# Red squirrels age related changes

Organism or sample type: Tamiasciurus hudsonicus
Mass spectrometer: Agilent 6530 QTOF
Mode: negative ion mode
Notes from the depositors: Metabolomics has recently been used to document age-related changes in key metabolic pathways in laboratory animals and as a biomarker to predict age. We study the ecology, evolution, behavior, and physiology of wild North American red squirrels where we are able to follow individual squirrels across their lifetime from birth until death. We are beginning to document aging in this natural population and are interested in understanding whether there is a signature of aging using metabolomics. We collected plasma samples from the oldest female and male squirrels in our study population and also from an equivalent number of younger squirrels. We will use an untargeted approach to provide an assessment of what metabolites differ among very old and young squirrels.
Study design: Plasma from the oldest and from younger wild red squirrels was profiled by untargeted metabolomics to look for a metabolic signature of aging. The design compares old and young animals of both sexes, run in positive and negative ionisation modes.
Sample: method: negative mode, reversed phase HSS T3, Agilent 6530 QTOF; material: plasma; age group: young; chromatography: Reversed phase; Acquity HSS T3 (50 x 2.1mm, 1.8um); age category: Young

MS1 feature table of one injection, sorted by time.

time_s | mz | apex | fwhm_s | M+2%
860 | 228.161 | 1.6e3 | 5 | -
861 | 343.140 | 3.9e3 | 5 | -
862 | 253.108 | 1.5e3 | 5 | -
864 | 351.218 | 1.7e3 | 3 | -
864 | 288.620 | 1.4e3 | 21 | -
864 | 495.186 | 1.5e3 | 6 | -
865 | 428.200 | 4.4e3 | 4 | -
865 | 242.943 | 1.5e3 | 8 | -
868 | 173.118 | 3.1e3 | 6 | -
868 | 514.283 | 1.6e3 | 7 | -
869 | 242.946 | 1.5e3 | 18 | -
870 | 248.962 | 1.2e3 | 12 | -
871 | 134.867 | 1.6e3 | 15 | -
875 | 377.198 | 2.6e3 | 6 | -
876 | 347.186 | 2.3e3 | 6 | -
876 | 281.138 | 1.2e3 | 6 | -
878 | 229.144 | 1.5e3 | 6 | -
878 | 213.113 | 1.4e3 | 5 | -
879 | 497.201 | 2.3e3 | 5 | -
880 | 667.335 | 6.6e3 | 5 | 11
880 | 219.847 | 1.9e3 | 61 | -
881 | 239.129 | 2.8e3 | 5 | -
882 | 134.868 | 1.8e3 | 5 | -
883 | 235.922 | 1.2e3 | 4 | -
884 | 425.181 | 3.1e3 | 5 | -
885 | 207.931 | 1.7e3 | 50 | -
886 | 413.169 | 1.2e3 | 14 | -
888 | 221.081 | 3.4e3 | 5 | -
889 | 387.201 | 1.4e3 | 5 | -
890 | 283.156 | 1.7e3 | 5 | -
891 | 511.254 | 4.5e3 | 5 | 12
891 | 289.141 | 1.6e3 | 5 | -
892 | 525.235 | 1.6e3 | 4 | -
893 | 653.354 | 6.4e3 | 5 | 11
894 | 207.136 | 1.5e3 | 6 | -
895 | 134.865 | 1.8e3 | 17 | -
895 | 242.945 | 1.7e3 | 26 | -
895 | 514.285 | 1.6e3 | 9 | -
897 | 130.947 | 2.9e3 | 104 | -
897 | 117.929 | 1.2e3 | 7 | -
898 | 267.847 | 1.2e3 | 12 | -
899 | 171.102 | 1.5e3 | 7 | -
901 | 387.202 | 4.2e3 | 4 | -
901 | 413.166 | 1.5e3 | 20 | -
901 | 248.961 | 1.3e3 | 81 | -
901 | 146.937 | 1.2e3 | 6 | -
902 | 511.254 | 4.4e3 | 5 | -
902 | 415.196 | 5.1e3 | 5 | -
904 | 237.110 | 1.7e3 | 5 | -
905 | 653.353 | 1.9e3 | 5 | -
905 | 183.102 | 1.2e3 | 7 | -
906 | 207.051 | 1.2e3 | 109 | -
908 | 242.944 | 1.7e3 | 10 | -
909 | 361.202 | 1.5e3 | 6 | -
911 | 351.217 | 3.2e3 | 5 | -
911 | 427.196 | 1.2e3 | 5 | -
912 | 129.092 | 1.7e3 | 5 | -
912 | 271.835 | 1.2e3 | 81 | -
912 | 345.171 | 6.7e3 | 5 | -
912 | 255.822 | 3.3e3 | 226 | -
912 | 413.161 | 1.8e3 | 5 | -
912 | 359.182 | 1.7e3 | 5 | -
912 | 144.924 | 1.3e3 | 20 | -
912 | 233.862 | 1.3e3 | 15 | -
912 | 267.848 | 1.2e3 | 23 | -
913 | 257.819 | 3.2e3 | 316 | -
913 | 365.122 | 2.3e3 | 5 | -
913 | 219.847 | 2.0e3 | 67 | 75
913 | 287.103 | 2.0e3 | 5 | -
913 | 164.836 | 1.4e3 | 8 | -
913 | 217.865 | 1.5e3 | 42 | -
914 | 265.851 | 1.7e3 | 84 | -
914 | 359.102 | 1.6e3 | 5 | -
914 | 259.816 | 1.2e3 | 76 | -
915 | 251.096 | 4.6e3 | 15 | -
915 | 271.834 | 1.3e3 | 7 | -
916 | 221.118 | 6.3e3 | 5 | -
916 | 509.239 | 3.6e3 | 6 | -
916 | 289.109 | 2.2e3 | 7 | -
918 | 193.088 | 2.0e3 | 7 | -
918 | 242.945 | 1.6e3 | 8 | -
919 | 291.161 | 2.5e3 | 4 | -
919 | 360.240 | 4.4e3 | 6 | -
919 | 291.159 | 3.0e3 | 6 | -
921 | 207.932 | 1.4e3 | 16 | -
922 | 329.161 | 2.4e3 | 5 | -
923 | 265.143 | 1.9e3 | 6 | -
926 | 409.224 | 1.5e3 | 4 | -
926 | 399.193 | 1.3e3 | 4 | -
927 | 199.134 | 1.8e3 | 7 | -
927 | 242.947 | 1.4e3 | 11 | -
928 | 267.160 | 4.8e3 | 5 | -
928 | 349.202 | 1.7e3 | 6 | -
929 | 134.865 | 1.7e3 | 33 | -
929 | 510.253 | 2.5e3 | 8 | -
930 | 453.214 | 1.4e3 | 6 | -
930 | 269.139 | 5.0e3 | 5 | -
931 | 146.939 | 1.6e3 | 32 | -
932 | 251.093 | 2.6e3 | 11 | -
932 | 281.139 | 2.4e3 | 7 | -
932 | 288.620 | 1.8e3 | 66 | -
933 | 129.128 | 2.7e3 | 10 | -
933 | 329.142 | 1.6e3 | 5 | -
933 | 207.100 | 1.1e3 | 10 | -
935 | 425.182 | 1.7e3 | 5 | -
936 | 381.185 | 2.2e3 | 5 | 38
936 | 391.212 | 4.9e3 | 5 | -
936 | 313.119 | 1.5e3 | 5 | -
936 | 134.890 | 1.3e3 | 49 | -
937 | 173.118 | 5.4e3 | 6 | -
937 | 283.154 | 4.4e3 | 5 | -
937 | 185.117 | 1.5e3 | 6 | -
938 | 201.145 | 1.4e3 | 4 | -
938 | 377.217 | 1.2e3 | 5 | -
939 | 269.139 | 1.7e3 | 4 | -
939 | 207.932 | 1.3e3 | 15 | -
939 | 359.184 | 1.3e3 | 7 | -
940 | 207.929 | 1.3e3 | 6 | -
941 | 161.045 | 1.4e3 | 116 | -
943 | 227.129 | 6.4e3 | 5 | -
943 | 363.183 | 1.2e3 | 6 | -
944 | 547.221 | 1.2e3 | 5 | -
944 | 357.154 | 2.5e3 | 4 | -
945 | 358.156 | 1.3e3 | 8 | -
945 | 187.874 | 1.2e3 | 12 | -
946 | 453.215 | 2.1e3 | 6 | -
946 | 288.618 | 1.5e3 | 4 | -
946 | 441.179 | 1.3e3 | 6 | -
946 | 514.283 | 3.0e3 | 7 | -
947 | 313.119 | 3.4e3 | 5 | -
949 | 217.865 | 1.5e3 | 29 | -
950 | 291.066 | 1.3e3 | 12 | -
951 | 367.248 | 2.5e3 | 4 | -
951 | 248.960 | 1.3e3 | 11 | -
953 | 401.215 | 1.2e3 | 11 | -
954 | 269.139 | 1.5e3 | 9 | -
954 | 311.099 | 1.4e3 | 9 | -
955 | 357.182 | 4.4e3 | 5 | -
955 | 358.174 | 1.4e3 | 4 | -
955 | 267.848 | 1.2e3 | 32 | -
955 | 209.154 | 1.9e3 | 5 | -
956 | 289.122 | 1.2e3 | 6 | -
956 | 321.131 | 1.8e3 | 5 | -
956 | 509.239 | 1.6e3 | 8 | -
957 | 453.213 | 5.2e3 | 6 | 8
959 | 134.889 | 1.4e3 | 14 | -
959 | 351.216 | 1.4e3 | 6 | -
960 | 530.279 | 2.3e3 | 12 | -
960 | 495.261 | 1.2e3 | 4 | -
962 | 377.218 | 1.3e3 | 5 | -
962 | 307.061 | 6.6e3 | 24 | -
962 | 331.155 | 4.5e3 | 5 | -
963 | 227.130 | 1.2e3 | 5 | -
964 | 207.932 | 1.5e3 | 30 | -
965 | 469.208 | 4.4e3 | 5 | 8
967 | 308.065 | 1.4e3 | 17 | -
967 | 146.941 | 1.2e3 | 5 | -
968 | 397.152 | 3.0e3 | 6 | -
968 | 213.148 | 1.3e3 | 5 | -
969 | 545.203 | 2.1e3 | 5 | -
970 | 146.937 | 1.2e3 | 11 | -
971 | 512.265 | 1.7e3 | 8 | -
971 | 267.848 | 1.4e3 | 34 | -
971 | 514.284 | 1.9e3 | 11 | -
971 | 497.276 | 1.6e3 | 6 | -
972 | 427.197 | 3.5e3 | 6 | 15
972 | 511.256 | 3.0e3 | 5 | -
972 | 215.870 | 1.9e3 | 5 | -
973 | 110.976 | 1.2e3 | 34 | -
976 | 345.227 | 4.4e3 | 5 | -
976 | 221.946 | 2.8e3 | 387 | -
977 | 205.839 | 5.1e3 | 288 | -
977 | 401.216 | 1.7e3 | 7 | -
978 | 272.188 | 1.3e3 | 4 | -
980 | 221.844 | 1.4e3 | 76 | -
982 | 527.280 | 1.5e3 | 5 | -
983 | 549.236 | 5.7e3 | 5 | 9
983 | 288.620 | 2.5e3 | 55 | -
983 | 651.338 | 1.6e3 | 10 | -
984 | 775.679 | 3.7e3 | 5 | -
984 | 509.244 | 1.2e3 | 5 | -
989 | 233.863 | 1.2e3 | 6 | -
990 | 523.217 | 3.1e3 | 5 | -
990 | 513.188 | 1.4e3 | 5 | -
990 | 653.354 | 1.3e3 | 6 | -
992 | 187.134 | 3.6e3 | 5 | -
994 | 275.166 | 6.4e3 | 5 | -
994 | 651.338 | 2.3e3 | 5 | -
994 | 269.839 | 1.9e3 | 124 | -
994 | 146.937 | 1.4e3 | 5 | -
995 | 514.284 | 1.7e3 | 7 | -
995 | 299.186 | 1.3e3 | 4 | -
995 | 530.280 | 1.4e3 | 7 | -
995 | 233.861 | 1.2e3 | 31 | -
1000 | 207.930 | 1.3e3 | 20 | -
1000 | 369.227 | 1.2e3 | 25 | -
1001 | 511.255 | 2.0e3 | 5 | -
1001 | 409.188 | 1.4e3 | 6 | -
1002 | 646.324 | 2.6e3 | 5 | -
1003 | 229.145 | 4.3e3 | 5 | -
1003 | 211.133 | 2.1e3 | 5 | -
1003 | 299.187 | 1.7e3 | 5 | -
1004 | 146.939 | 1.3e3 | 47 | -
1004 | 307.115 | 1.5e3 | 4 | -
1006 | 242.946 | 2.0e3 | 86 | -
1009 | 637.359 | 7.2e3 | 5 | 12
1009 | 217.865 | 1.6e3 | 64 | -
1010 | 345.227 | 1.2e3 | 5 | -
1010 | 349.202 | 1.5e3 | 8 | -
1011 | 265.853 | 1.5e3 | 8 | -
1011 | 547.220 | 2.4e3 | 4 | -
1011 | 265.851 | 1.5e3 | 18 | -
1012 | 207.836 | 4.6e3 | 371 | -
1012 | 315.122 | 3.3e3 | 5 | -
1012 | 255.159 | 1.5e3 | 5 | -
1013 | 288.619 | 1.8e3 | 17 | -
1013 | 333.207 | 3.4e3 | 5 | -
1013 | 233.861 | 1.2e3 | 13 | -
1014 | 455.229 | 4.2e3 | 5 | -
1014 | 271.835 | 1.4e3 | 116 | -
1015 | 209.834 | 1.9e3 | 191 | -
1015 | 134.891 | 1.6e3 | 53 | -
1016 | 653.354 | 1.8e3 | 5 | 23
1016 | 242.947 | 1.4e3 | 4 | -
1017 | 397.220 | 1.7e3 | 5 | -
1018 | 365.208 | 2.4e3 | 7 | -
1019 | 179.056 | 1.2e3 | 25 | -
1020 | 207.052 | 1.3e3 | 36 | -
1020 | 401.139 | 1.3e3 | 4 | -
1020 | 242.948 | 1.3e3 | 3 | -
1021 | 530.279 | 1.5e3 | 9 | -
1023 | 207.931 | 1.4e3 | 35 | -
1023 | 637.358 | 2.0e3 | 5 | -
1023 | 233.863 | 1.3e3 | 21 | -
1024 | 327.217 | 2.6e3 | 11 | -
1024 | 335.221 | 2.3e3 | 5 | -
1026 | 413.217 | 1.6e3 | 5 | -
1026 | 279.867 | 1.4e3 | 54 | -
1026 | 285.207 | 2.2e3 | 5 | -
1027 | 239.128 | 4.4e3 | 5 | -
1027 | 185.118 | 2.5e3 | 8 | -
1029 | 500.229 | 2.5e3 | 5 | -
1030 | 333.206 | 1.6e3 | 5 | -
1031 | 187.873 | 1.2e3 | 8 | -
1031 | 365.210 | 1.9e3 | 7 | -
1031 | 397.219 | 1.4e3 | 14 | -
1032 | 402.249 | 1.7e3 | 13 | -
1032 | 267.848 | 1.2e3 | 62 | -
1034 | 301.202 | 4.7e3 | 5 | -
1034 | 215.165 | 3.4e3 | 5 | -
1035 | 431.213 | 1.5e3 | 19 | -
1036 | 331.246 | 1.5e3 | 4 | -
1037 | 319.177 | 3.5e3 | 4 | -
1037 | 145.929 | 1.3e3 | 98 | -
1037 | 351.217 | 1.2e3 | 8 | -
1038 | 331.191 | 2.0e3 | 7 | -
1038 | 319.175 | 3.8e3 | 6 | -
1038 | 651.338 | 1.8e3 | 5 | -
1039 | 512.269 | 2.3e3 | 9 | -
1039 | 327.217 | 2.1e3 | 10 | -
1040 | 347.186 | 2.2e3 | 7 | -
1040 | 248.961 | 1.5e3 | 85 | -
1040 | 213.149 | 1.2e3 | 4 | -
1041 | 255.078 | 2.0e3 | 6 | -
1043 | 146.939 | 1.3e3 | 12 | -
1044 | 330.237 | 2.0e3 | 10 | -
1044 | 365.206 | 1.2e3 | 7 | -
1046 | 233.864 | 1.2e3 | 9 | -
1046 | 175.023 | 3.6e3 | 21 | -
1046 | 515.220 | 3.2e3 | 4 | -
1046 | 427.162 | 1.9e3 | 11 | -
1047 | 333.203 | 1.2e3 | 5 | -
1048 | 644.308 | 3.8e3 | 6 | 13
1048 | 221.843 | 1.3e3 | 56 | -
1048 | 344.655 | 4.6e3 | 13 | -
1049 | 690.316 | 7.0e3 | 15 | -
1049 | 712.298 | 1.5e3 | 10 | -
1049 | 146.937 | 1.3e3 | 9 | -
1049 | 255.122 | 2.4e3 | 6 | -
1050 | 345.159 | 1.9e3 | 8 | -
1051 | 349.202 | 1.3e3 | 12 | -
1052 | 161.045 | 1.5e3 | 16 | -
1052 | 456.241 | 1.3e3 | 4 | -
1053 | 333.207 | 4.3e3 | 5 | -
1054 | 361.165 | 1.7e3 | 5 | -
1054 | 175.021 | 1.2e3 | 5 | -
1055 | 329.156 | 1.5e3 | 4 | -
1055 | 134.865 | 1.8e3 | 184 | -
1056 | 388.270 | 3.1e3 | 6 | -
1056 | 265.852 | 1.7e3 | 41 | -
1057 | 469.227 | 2.1e3 | 13 | -
1057 | 146.938 | 1.2e3 | 14 | -
1057 | 287.223 | 6.3e3 | 10 | -
1057 | 513.284 | 1.4e3 | 5 | -
1059 | 264.982 | 2.3e3 | 5 | -
1060 | 266.982 | 1.3e3 | 6 | -
1061 | 541.338 | 2.0e3 | 5 | -
1062 | 498.289 | 1.2e3 | 20 | -
1064 | 514.249 | 1.2e3 | 4 | -
1066 | 309.171 | 3.5e3 | 5 | -
1066 | 249.151 | 1.4e3 | 5 | -
1067 | 249.148 | 1.6e3 | 5 | -
1067 | 207.931 | 1.4e3 | 29 | -
1068 | 409.186 | 4.7e3 | 5 | -
1068 | 331.192 | 2.6e3 | 5 | -
1069 | 351.217 | 3.9e3 | 5 | -
1070 | 293.176 | 5.4e3 | 5 | -
1070 | 620.323 | 2.0e3 | 6 | -
1071 | 514.282 | 1.3e3 | 8 | -
1072 | 491.301 | 2.4e3 | 4 | -
1072 | 333.207 | 2.2e3 | 6 | -
1073 | 653.354 | 1.8e3 | 5 | -
1074 | 201.888 | 1.4e3 | 6 | -
1076 | 559.220 | 6.9e3 | 5 | -
1077 | 249.149 | 5.3e3 | 5 | -
1077 | 329.233 | 1.5e3 | 11 | -
1077 | 247.134 | 7.5e3 | 5 | -
1077 | 248.961 | 1.4e3 | 20 | -
1078 | 315.124 | 1.3e3 | 5 | -
1079 | 627.374 | 2.2e3 | 5 | -
1080 | 349.203 | 1.7e3 | 9 | -
1080 | 345.157 | 1.6e3 | 9 | -
1082 | 531.310 | 4.4e3 | 5 | 37
1082 | 146.937 | 1.2e3 | 50 | -
1082 | 620.322 | 1.6e3 | 5 | -
1084 | 242.946 | 2.0e3 | 84 | -
1085 | 265.852 | 1.4e3 | 29 | -
1086 | 525.343 | 2.4e3 | 4 | -
1086 | 215.165 | 1.8e3 | 5 | -
1086 | 327.217 | 4.3e3 | 5 | -
1086 | 279.866 | 1.5e3 | 39 | -
1087 | 564.338 | 1.5e3 | 6 | -
1088 | 243.160 | 4.6e3 | 5 | -
1088 | 194.080 | 1.4e3 | 15 | -
1088 | 435.237 | 1.2e3 | 4 | -
1088 | 257.175 | 1.3e3 | 6 | -
1090 | 180.973 | 2.7e3 | 505 | -
1090 | 329.233 | 2.1e3 | 8 | -
1091 | 178.977 | 2.0e3 | 46 | -
1091 | 248.960 | 1.5e3 | 32 | -
1091 | 329.231 | 2.1e3 | 8 | -
1092 | 345.160 | 1.8e3 | 19 | -
1092 | 692.318 | 1.2e3 | 45 | -
1093 | 221.843 | 1.2e3 | 17 | -
1093 | 201.151 | 1.2e3 | 3 | -
1095 | 331.193 | 5.0e3 | 6 | -
1096 | 173.926 | 1.2e3 | 10 | -
1097 | 339.103 | 4.3e3 | 5 | -
1097 | 263.165 | 1.2e3 | 4 | -
1097 | 279.198 | 1.8e3 | 6 | -
1097 | 335.222 | 1.7e3 | 10 | -
1098 | 333.207 | 6.8e3 | 6 | -
1098 | 213.149 | 3.0e3 | 4 | -
1099 | 498.289 | 3.2e3 | 9 | -
1099 | 286.130 | 1.6e3 | 17 | -
1100 | 651.339 | 1.2e3 | 11 | -
1100 | 637.359 | 3.6e3 | 5 | 11
1100 | 499.293 | 1.2e3 | 12 | -
1101 | 344.655 | 4.0e3 | 48 | -
1102 | 541.338 | 6.2e3 | 5 | 10
1102 | 531.309 | 2.4e3 | 5 | 41
1103 | 311.222 | 1.3e3 | 6 | -
1103 | 325.201 | 1.3e3 | 5 | -
1104 | 712.298 | 1.3e3 | 33 | -
1106 | 285.205 | 3.2e3 | 5 | -
1106 | 345.157 | 1.9e3 | 8 | -
1106 | 660.168 | 1.9e3 | 6 | -
1108 | 242.944 | 1.8e3 | 3 | -
1108 | 407.279 | 1.4e3 | 5 | -
1108 | 313.237 | 1.2e3 | 7 | -
1108 | 269.839 | 2.0e3 | 83 | -
1109 | 267.849 | 1.5e3 | 13 | -
1109 | 477.253 | 1.2e3 | 7 | -
1110 | 475.283 | 3.0e3 | 5 | -
1110 | 233.862 | 2.1e3 | 26 | -
1110 | 235.858 | 1.4e3 | 45 | -
1111 | 481.165 | 2.0e3 | 5 | -
1111 | 627.373 | 1.7e3 | 6 | -
1111 | 213.148 | 1.3e3 | 5 | -
1111 | 361.190 | 1.2e3 | 9 | -
1112 | 491.197 | 2.8e3 | 4 | -
1112 | 572.243 | 5.3e3 | 11 | -
1112 | 561.234 | 5.3e3 | 5 | 10
1112 | 345.167 | 1.9e3 | 3 | -
1112 | 640.230 | 1.6e3 | 12 | -
1112 | 242.953 | 1.3e3 | 3 | -
1112 | 550.221 | 1.3e3 | 6 | -
1113 | 317.965 | 1.4e3 | 7 | -
1113 | 333.205 | 5.3e3 | 8 | -
1113 | 402.286 | 2.6e3 | 5 | -
1113 | 203.885 | 1.5e3 | 18 | -
1113 | 673.321 | 1.3e3 | 6 | -
1113 | 651.270 | 1.2e3 | 4 | -
1113 | 319.962 | 1.2e3 | 7 | -
1114 | 614.210 | 1.2e3 | 10 | -
1114 | 471.181 | 5.6e3 | 6 | 48
1114 | 571.178 | 1.3e3 | 5 | -
1115 | 459.203 | 4.7e3 | 5 | 8
1115 | 650.260 | 3.1e3 | 11 | -
1115 | 871.414 | 2.4e3 | 4 | 19
